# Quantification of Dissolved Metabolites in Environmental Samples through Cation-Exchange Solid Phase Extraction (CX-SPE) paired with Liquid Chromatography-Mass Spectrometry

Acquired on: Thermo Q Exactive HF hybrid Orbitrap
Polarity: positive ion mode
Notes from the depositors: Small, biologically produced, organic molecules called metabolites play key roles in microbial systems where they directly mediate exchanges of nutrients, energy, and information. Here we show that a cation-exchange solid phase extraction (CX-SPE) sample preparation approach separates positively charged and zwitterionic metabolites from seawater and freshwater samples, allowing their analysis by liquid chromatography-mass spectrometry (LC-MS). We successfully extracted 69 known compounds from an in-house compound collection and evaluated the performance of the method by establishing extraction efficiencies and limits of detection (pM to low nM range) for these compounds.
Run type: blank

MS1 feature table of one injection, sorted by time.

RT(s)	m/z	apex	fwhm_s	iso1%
372	105.045	1.1e5	7	-
372	131.082	5.8e4	34	-
372	475.144	2.7e4	11	-
372	294.134	2.0e4	47	-
372	147.055	1.8e4	6	-
372	233.915	1.8e4	13	-
372	167.045	1.7e4	13	-
372	416.215	1.7e4	10	-
372	251.223	1.6e4	11	-
372	82.066	1.6e4	7	-
373	148.040	2.7e4	32	-
373	410.375	2.0e4	11	-
373	167.082	1.6e4	12	-
374	189.020	1.7e4	25	-
374	183.102	1.7e4	10	-
374	220.170	1.6e4	7	-
374	193.159	1.6e4	13	-
374	237.123	1.5e4	9	-
374	308.197	1.5e4	5	-
375	222.113	3.3e4	33	-
375	226.046	2.3e4	9	-
375	141.102	1.6e4	9	-
375	235.108	1.6e4	7	-
375	121.076	1.6e4	17	-
375	243.134	1.9e4	18	-
375	235.913	1.6e4	4	-
375	251.985	1.5e4	10	-
377	657.256	2.5e4	38	-
377	115.095	1.7e4	34	-
378	340.123	2.7e4	88	-
378	401.207	1.5e4	10	-
378	195.027	8.8e4	30	-
378	344.229	2.4e4	15	-
378	180.113	2.1e4	51	-
378	61.068	1.9e4	10	-
378	157.170	1.7e4	9	-
379	136.051	6.6e4	5	-
379	153.066	2.4e4	18	-
379	217.107	2.4e4	65	-
379	218.212	2.1e4	9	-
379	180.109	2.1e4	18	-
379	315.218	2.0e4	8	-
379	165.139	2.0e4	18	-
379	132.056	1.9e4	9	-
379	416.374	1.6e4	8	-
381	91.095	3.2e4	183	-
381	175.018	2.0e4	9	-
381	163.123	1.8e4	13	-
381	506.040	1.8e4	11	-
381	227.266	1.7e4	20	-
382	225.033	8.3e4	19	-
382	114.055	3.0e4	38	-
382	536.166	1.7e4	12	-
383	439.211	1.9e4	53	-
383	399.972	1.9e4	12	-
383	82.066	1.8e4	11	-
384	105.045	9.9e4	5	-
385	224.100	3.3e4	35	-
385	277.155	1.6e4	10	-
386	335.159	1.7e4	23	-
387	105.045	9.9e4	5	-
387	380.174	7.4e4	245	-
387	185.165	7.3e4	32	-
387	154.087	2.8e4	10	-
387	512.504	2.2e4	14	-
387	392.192	2.2e4	14	-
387	308.197	2.2e4	9	-
387	151.033	2.2e4	20	-
387	227.184	1.9e4	17	-
387	224.092	1.9e4	15	-
387	280.170	1.8e4	13	-
387	474.647	1.6e4	7	-
388	336.148	5.9e4	210	-
388	164.046	4.8e4	22	-
388	123.081	2.7e4	72	-
388	100.087	2.4e4	15	-
388	102.067	2.3e4	73	-
388	84.045	2.2e4	62	-
388	319.055	2.2e4	9	-
388	179.064	2.1e4	39	-
388	164.119	1.9e4	22	-
388	218.212	1.8e4	9	-
388	524.216	1.8e4	14	-
388	140.959	1.7e4	13	-
388	148.097	1.6e4	15	-
388	243.134	1.6e4	5	-
388	286.202	1.6e4	9	-
389	87.092	9.9e4	4	-
389	120.056	4.5e4	18	-
389	137.082	3.5e4	4	-
389	139.098	2.7e4	244	-
389	145.097	2.7e4	114	-
389	137.054	2.1e4	11	-
389	164.093	1.9e4	5	-
390	112.062	4.7e4	13	-
390	142.123	3.0e4	58	-
390	368.601	2.5e4	9	-
390	158.097	2.3e4	79	-
390	141.102	2.1e4	9	-
390	147.092	1.6e4	10	-
